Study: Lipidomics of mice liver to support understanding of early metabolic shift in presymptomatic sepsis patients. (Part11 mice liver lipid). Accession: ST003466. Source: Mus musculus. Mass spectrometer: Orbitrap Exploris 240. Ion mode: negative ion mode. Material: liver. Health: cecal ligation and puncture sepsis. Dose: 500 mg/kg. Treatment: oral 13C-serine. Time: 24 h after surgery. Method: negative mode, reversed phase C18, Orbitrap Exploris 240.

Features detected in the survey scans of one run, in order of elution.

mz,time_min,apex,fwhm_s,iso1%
316.948,4.76,7.4e4,11,-
965.186,4.76,6.0e4,7,-
528.864,4.76,5.8e4,8,-
915.188,4.77,8.9e4,4,-
524.849,4.77,7.7e4,9,-
909.061,4.78,1.2e5,7,-
446.846,4.78,7.1e4,21,-
618.477,4.81,1.4e5,5,44
249.978,4.82,2.7e5,4,-
235.926,4.82,2.4e5,3,-
225.897,4.82,2.1e5,3,-
239.949,4.82,1.9e5,3,-
857.517,4.82,8.7e4,4,51
212.911,4.82,8.5e4,4,-
241.947,4.82,6.7e4,3,-
239.903,4.82,5.6e4,9,-
862.581,4.85,6.3e4,7,44
407.295,4.87,5.6e4,5,26
779.116,4.90,8.2e4,5,44
743.486,4.90,6.3e4,6,49
857.131,4.90,5.7e4,5,73
916.007,4.91,2.0e5,5,58
914.009,4.91,1.5e5,5,73
877.115,4.91,1.0e5,5,81
924.038,4.91,8.1e4,5,69
681.421,5.00,9.9e4,5,36
799.532,5.00,6.5e4,7,25
922.560,5.02,1.2e5,5,53
794.498,5.02,6.9e4,5,49
784.491,5.03,7.7e4,5,63
848.544,5.06,3.1e5,7,58
821.533,5.10,5.6e4,8,-
230.843,5.12,5.9e4,12,-
714.054,5.13,2.1e5,5,48
667.135,5.13,1.5e5,5,52
704.026,5.14,2.3e5,5,53
795.518,5.14,1.3e5,6,46
242.898,5.14,6.8e4,27,-
219.892,5.14,6.4e4,30,-
724.083,5.14,6.0e4,5,72
822.529,5.16,2.0e5,7,49
200.859,5.16,6.9e4,8,-
798.528,5.17,1.3e5,7,55
409.311,5.17,1.1e5,5,29
837.489,5.18,6.3e4,5,-
892.531,5.24,1.0e5,6,81
954.500,5.24,5.7e4,5,-
218.817,5.27,9.2e4,3,-
220.814,5.27,7.2e4,19,-
878.032,5.28,2.9e5,5,83
681.422,5.28,2.0e5,5,46
870.001,5.28,1.8e5,5,60
868.003,5.28,1.6e5,4,81
671.392,5.28,1.1e5,5,31
832.113,5.28,8.8e4,5,84
888.060,5.28,6.5e4,5,64
203.087,5.29,1.5e5,8,-
831.112,5.29,1.0e5,5,-
698.411,5.29,9.9e4,7,36
789.143,5.29,7.3e4,6,69
201.071,5.29,6.6e4,8,-
632.493,5.30,1.5e5,7,37
802.121,5.30,1.4e5,5,56
588.466,5.31,9.6e4,5,31
771.518,5.33,2.8e5,6,45
257.819,5.33,1.4e5,78,-
890.448,5.33,9.3e4,7,61
834.507,5.33,8.7e4,6,67
958.438,5.33,7.4e4,7,52
896.467,5.33,7.1e4,5,56
978.502,5.33,6.1e4,7,48
828.479,5.35,1.3e5,6,73
916.531,5.35,1.1e5,11,55
966.546,5.36,7.1e4,5,59
259.816,5.36,6.2e4,76,-
894.156,5.40,1.2e5,5,86
785.180,5.40,6.1e4,5,57
824.068,5.41,2.1e5,5,54
822.071,5.41,1.8e5,5,77
893.155,5.41,1.1e5,6,-
814.040,5.41,1.0e5,5,65
832.099,5.41,8.4e4,5,-
812.042,5.41,6.2e4,4,82
834.098,5.41,6.2e4,6,60
760.492,5.42,1.2e5,7,67
832.513,5.47,9.2e4,7,66
1055.462,5.51,2.3e5,5,60
1123.449,5.51,8.8e4,7,86
1071.432,5.51,7.9e4,5,55
987.476,5.52,3.2e5,5,62
993.492,5.52,1.9e5,5,62
955.485,5.52,1.1e5,5,61
915.476,5.52,1.1e5,5,58
806.135,5.52,1.1e5,5,80
734.476,5.52,9.5e4,6,64
941.480,5.52,6.4e4,5,-
1207.403,5.52,5.6e4,5,83
798.529,5.53,1.6e5,7,49
781.114,5.53,1.4e5,4,55
780.116,5.53,1.1e5,4,-
973.487,5.53,1.1e5,5,62
977.463,5.53,7.7e4,6,58
1061.479,5.53,7.7e4,5,82
942.491,5.53,7.6e4,5,-
1139.417,5.53,7.1e4,7,61
983.464,5.53,5.8e4,5,-
857.132,5.54,2.2e5,5,65
779.116,5.54,1.3e5,5,-
878.032,5.54,9.1e4,7,82
790.502,5.56,5.8e4,9,63
736.492,5.61,1.9e5,7,47
342.051,5.64,6.5e4,61,-
864.531,5.65,1.6e5,7,61
1072.505,5.65,1.5e5,7,69
1009.130,5.65,1.1e5,6,82
1008.148,5.65,9.6e4,5,-
203.082,5.65,7.7e4,10,-
1140.494,5.65,7.6e4,5,63
891.549,5.65,7.0e4,8,46
1202.462,5.65,5.6e4,8,-
1004.518,5.66,2.6e5,7,48
893.155,5.66,1.8e5,7,-
217.866,5.66,1.8e5,19,-
255.822,5.66,1.7e5,77,-
203.087,5.66,1.6e5,11,-
261.892,5.66,1.5e5,40,-
502.137,5.66,1.4e5,30,-
225.897,5.66,1.2e5,6,-
932.518,5.66,9.5e4,7,45
263.889,5.66,8.7e4,63,-
223.839,5.66,8.7e4,61,-
365.884,5.66,8.3e4,3,-
1014.494,5.66,8.1e4,6,36
313.968,5.66,8.0e4,10,-
271.921,5.66,6.6e4,7,-
231.871,5.66,6.0e4,5,-
927.525,5.66,5.9e4,8,-
894.156,5.67,1.9e5,6,69
1010.535,5.67,1.7e5,7,58
306.937,5.67,1.4e5,13,-
1081.476,5.67,6.8e4,6,60
958.521,5.67,6.8e4,7,72
1000.506,5.67,6.7e4,5,61
951.521,5.68,2.2e5,6,52
494.106,5.68,1.2e5,21,-
1007.148,5.68,8.6e4,6,-
1134.476,5.68,7.0e4,9,-
988.540,5.68,6.4e4,5,-
1078.524,5.68,6.0e4,7,86
1013.490,5.69,1.2e5,5,-
963.475,5.69,1.1e5,6,-
565.281,5.69,1.1e5,20,-
491.359,5.69,9.9e4,6,30
1019.506,5.69,6.8e4,6,-
892.533,5.69,6.0e4,13,-
785.507,5.70,3.1e5,6,58
828.479,5.70,1.2e5,6,54
866.450,5.70,8.8e4,8,59
201.071,5.70,8.4e4,8,-
969.492,5.70,8.3e4,7,62
890.450,5.70,6.3e4,6,-
901.506,5.71,1.8e5,6,55
212.911,5.71,1.0e5,13,-
804.479,5.71,1.0e5,7,-
239.903,5.71,6.7e4,6,-
810.507,5.73,2.0e5,7,64
492.109,5.73,1.2e5,40,-
1031.464,5.73,8.3e4,6,-
829.115,5.74,1.3e5,5,69
916.531,5.77,8.0e4,6,-
297.869,5.77,5.6e4,28,-
303.939,5.78,8.3e4,26,-
228.846,5.78,7.7e4,11,-
220.814,5.78,6.0e4,17,-
299.866,5.78,5.9e4,22,-
205.840,5.79,3.3e5,33,-
249.978,5.79,2.2e5,4,-
239.949,5.79,1.4e5,7,-
209.834,5.79,1.1e5,10,-
218.817,5.79,8.1e4,17,-
221.889,5.79,8.0e4,7,-
352.854,5.79,7.3e4,5,-
1030.047,5.79,6.5e4,7,-
225.798,5.79,6.5e4,8,-
1029.050,5.79,6.0e4,5,-
305.936,5.79,5.6e4,40,-
1007.148,5.80,8.9e4,7,-
893.155,5.81,2.1e5,7,-
894.156,5.81,2.1e5,7,78
1028.049,5.81,5.8e4,6,-
1009.124,5.82,1.8e5,5,92
808.513,5.82,1.7e5,8,53
803.105,5.84,8.3e4,6,78
769.148,5.86,1.4e5,6,65
733.550,5.86,1.2e5,8,55
446.845,5.86,5.7e4,24,23
927.521,5.89,6.9e4,6,51
769.502,5.90,5.6e4,7,-
836.544,5.91,3.2e5,7,60
878.032,5.95,1.6e5,5,78
868.003,5.95,1.0e5,6,83
779.115,5.96,2.3e5,7,70
806.134,5.97,1.5e5,6,77
870.001,5.97,1.2e5,5,66
632.816,5.98,5.6e4,76,-
274.960,6.01,9.5e4,9,-
986.533,6.03,1.6e5,10,63
535.289,6.03,8.2e4,9,-
300.003,6.03,6.2e4,8,-
854.495,6.04,2.8e5,7,52
228.960,6.04,2.0e5,16,-
981.521,6.04,1.7e5,8,-
246.965,6.04,9.6e4,7,-
504.135,6.04,9.5e4,15,-
1090.478,6.04,8.9e4,7,-
900.488,6.04,6.5e4,3,-
507.293,6.04,6.3e4,3,-
203.978,6.04,5.9e4,10,-
215.868,6.06,3.1e5,10,-
607.328,6.06,2.3e5,10,37
1048.504,6.06,2.0e5,8,62
1022.490,6.06,1.9e5,7,-
254.957,6.06,1.8e5,8,-
229.874,6.06,1.8e5,6,-
840.531,6.06,1.7e5,9,77
229.921,6.06,1.6e5,7,-
955.505,6.06,1.5e5,7,-
231.918,6.06,1.3e5,4,-
934.522,6.06,9.1e4,7,79
876.506,6.06,9.1e4,5,76
602.482,6.06,9.0e4,6,-
271.921,6.06,7.0e4,4,-
212.946,6.06,6.6e4,7,-
1038.473,6.06,6.5e4,4,67
1028.508,6.06,5.9e4,5,-
494.245,6.07,2.7e5,13,19
916.465,6.07,1.5e5,8,72
719.148,6.07,1.4e5,6,52
203.082,6.07,1.3e5,10,-
931.505,6.07,1.2e5,14,-
817.152,6.07,1.2e5,5,-
902.523,6.07,1.2e5,8,-
922.482,6.07,1.1e5,8,47
908.514,6.07,1.1e5,11,-
465.247,6.07,1.0e5,10,-
999.493,6.07,9.2e4,10,-
208.977,6.07,9.1e4,11,-
512.166,6.07,8.1e4,8,-
295.043,6.07,7.3e4,38,-
816.516,6.07,6.8e4,5,-
257.955,6.07,6.5e4,11,-
256.946,6.07,5.8e4,8,-
521.082,6.08,3.4e5,5,-
611.132,6.08,3.1e5,5,48
746.168,6.08,1.8e5,5,60
960.519,6.08,1.5e5,7,49
984.452,6.08,1.3e5,8,-
593.121,6.08,1.3e5,7,61
900.575,6.08,1.1e5,6,55
964.539,6.08,7.5e4,4,-
227.493,6.08,7.1e4,10,-
1084.460,6.08,6.2e4,7,-
980.517,6.09,3.0e5,9,-
954.502,6.09,3.0e5,6,-
522.083,6.09,2.2e5,4,-
523.081,6.09,1.2e5,6,-
808.512,6.09,1.2e5,6,-
1023.493,6.09,1.1e5,6,-
491.359,6.09,9.9e4,12,-
882.502,6.09,9.6e4,6,-
867.549,6.09,9.3e4,5,-
1116.491,6.09,9.0e4,8,-
366.911,6.09,8.9e4,7,-
1091.479,6.09,8.8e4,6,-
982.520,6.09,8.7e4,7,-
970.491,6.09,7.4e4,8,-
976.501,6.09,7.2e4,6,-
1004.507,6.09,7.0e4,11,-
203.087,6.10,2.7e5,12,-
930.501,6.10,2.2e5,8,-
998.489,6.10,1.8e5,8,-
790.516,6.10,1.8e5,6,-
225.897,6.10,1.7e5,5,-
814.516,6.10,1.4e5,7,77
936.520,6.10,1.4e5,9,66
920.553,6.10,1.0e5,7,-
792.515,6.10,8.6e4,5,-
858.503,6.10,8.3e4,6,-
222.985,6.10,7.0e4,8,-
225.025,6.11,1.5e5,6,-
1028.113,6.11,1.3e5,3,-
1027.115,6.11,1.1e5,3,-
909.520,6.11,9.5e4,8,-
709.481,6.11,8.4e4,12,-
852.511,6.11,8.3e4,14,-
239.903,6.11,6.7e4,10,-
919.183,6.12,2.7e5,7,69
1016.085,6.12,2.1e5,6,-
862.559,6.12,1.7e5,8,49
1019.086,6.12,1.7e5,6,70
982.077,6.12,1.6e5,7,57
989.206,6.12,1.5e5,7,84
1004.092,6.12,1.2e5,7,89
989.108,6.12,9.2e4,5,-
456.862,6.12,5.6e4,12,-
903.211,6.13,2.9e5,6,76
1017.086,6.13,2.5e5,6,-
224.028,6.13,2.1e5,6,-
994.047,6.13,2.1e5,7,-
297.047,6.13,1.8e5,7,-
201.071,6.13,1.6e5,9,-
203.074,6.13,1.2e5,12,-
1003.090,6.13,1.1e5,6,-
1039.207,6.13,1.1e5,6,79
1103.141,6.13,1.0e5,6,93
1026.114,6.13,9.1e4,6,-
820.513,6.13,8.5e4,8,-
326.188,6.13,6.3e4,27,-
991.187,6.14,3.0e5,7,69
1015.165,6.14,2.2e5,7,93
387.097,6.14,1.9e5,5,-
1066.479,6.14,9.8e4,12,-
964.110,6.14,9.2e4,4,63
804.479,6.14,9.2e4,5,-
957.136,6.14,7.9e4,5,-
973.099,6.14,7.8e4,6,-
902.214,6.14,7.8e4,6,-
954.078,6.14,7.7e4,7,-
290.934,6.14,5.9e4,10,-
981.077,6.15,2.3e5,7,-
996.046,6.15,2.1e5,6,47
963.191,6.15,1.4e5,7,75
992.050,6.15,1.4e5,7,93
931.132,6.15,7.3e4,6,-
911.194,6.15,6.9e4,5,-
384.875,6.15,6.8e4,10,-
1001.093,6.15,6.3e4,5,-
813.490,6.15,5.7e4,5,-
1018.083,6.16,2.5e5,7,-
876.574,6.16,1.4e5,10,74
960.151,6.16,1.4e5,5,58
995.049,6.16,1.1e5,7,-
554.868,6.16,8.3e4,8,-
939.150,6.16,8.0e4,6,-
893.154,6.16,6.1e4,7,-
576.803,6.16,5.7e4,5,-
644.850,6.16,5.6e4,8,-
979.077,6.17,1.9e5,7,88
873.181,6.17,1.2e5,8,-
828.480,6.17,8.7e4,6,72
305.917,6.17,7.0e4,15,-
514.892,6.17,6.3e4,7,-
890.450,6.19,6.6e4,5,-
200.859,6.24,1.6e5,3,-
352.854,6.24,7.8e4,5,-
225.798,6.24,5.7e4,5,-
769.148,6.25,6.4e4,5,69
296.882,6.25,6.1e4,32,-
808.513,6.26,1.7e5,8,59
223.840,6.26,6.5e4,24,-
221.842,6.27,3.1e5,27,-
808.037,6.27,2.8e5,5,56
249.978,6.27,1.9e5,7,-
771.147,6.27,1.4e5,5,52
1040.478,6.27,6.4e4,8,-
828.094,6.28,2.1e5,5,83
771.518,6.28,1.8e5,10,-
212.911,6.28,1.2e5,14,-
742.155,6.28,9.6e4,7,52
849.122,6.28,8.0e4,6,65
753.541,6.28,7.2e4,7,50
521.083,6.30,1.9e5,5,49
261.892,6.30,1.3e5,23,-
201.071,6.30,1.2e5,6,-
1160.481,6.30,8.4e4,9,61
885.520,6.30,8.1e4,9,-
1108.464,6.30,7.6e4,6,-
1041.489,6.30,6.7e4,8,64
203.978,6.30,6.2e4,13,-
535.288,6.30,5.7e4,10,-
816.530,6.31,3.3e5,8,63
611.132,6.31,1.6e5,5,57
1014.478,6.31,1.1e5,6,58
225.002,6.31,6.3e4,9,-
988.534,6.31,5.9e4,7,-
968.488,6.31,5.9e4,7,-
1087.478,6.31,5.8e4,6,-
939.522,6.31,5.7e4,7,-
868.048,6.31,5.6e4,5,-
817.157,6.32,2.3e5,5,73
252.997,6.32,2.2e5,17,-
1092.493,6.32,2.2e5,6,50
204.974,6.32,2.1e5,21,-
254.957,6.32,1.7e5,19,-
843.549,6.32,1.6e5,6,51
1030.522,6.32,1.2e5,8,59
755.174,6.32,1.1e5,5,76
1154.465,6.32,1.1e5,6,64
978.507,6.32,1.1e5,7,50
940.539,6.32,1.0e5,7,79
